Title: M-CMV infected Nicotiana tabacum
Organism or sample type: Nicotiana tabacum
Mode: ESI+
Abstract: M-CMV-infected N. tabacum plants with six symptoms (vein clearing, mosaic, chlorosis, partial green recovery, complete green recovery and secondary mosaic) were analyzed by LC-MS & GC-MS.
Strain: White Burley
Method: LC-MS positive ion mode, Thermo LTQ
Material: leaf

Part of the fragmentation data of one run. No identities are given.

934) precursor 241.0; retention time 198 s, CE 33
mz,intensity
159.1,3
180.9,100
222.1,7

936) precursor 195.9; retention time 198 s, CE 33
mz,intensity
163.1,8
163.9,100
177.1,3
178.0,4
181.6,5

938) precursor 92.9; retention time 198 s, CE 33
mz,intensity
91.8,75
92.8,100

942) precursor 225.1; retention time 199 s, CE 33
mz,intensity
123.1,28
207.1,100

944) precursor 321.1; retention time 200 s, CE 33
mz,intensity
182.1,100
302.9,25

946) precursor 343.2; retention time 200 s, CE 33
mz,intensity
160.1,5
204.0,28
205.3,7
206.0,22
207.0,100
208.1,8
281.2,35
282.3,6
325.2,29
326.2,8

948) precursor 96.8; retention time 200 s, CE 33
mz,intensity
54.9,1
68.9,1
96.9,100

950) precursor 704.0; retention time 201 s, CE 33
mz,intensity
524.4,47
542.3,5
654.4,5
686.3,100

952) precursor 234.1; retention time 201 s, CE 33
mz,intensity
217.2,100

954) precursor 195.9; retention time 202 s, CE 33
mz,intensity
163.9,100
181.7,5

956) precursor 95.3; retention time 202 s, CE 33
mz,intensity
66.9,100

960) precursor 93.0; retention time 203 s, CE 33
mz,intensity
60.9,2
62.0,1
73.9,2
92.9,100
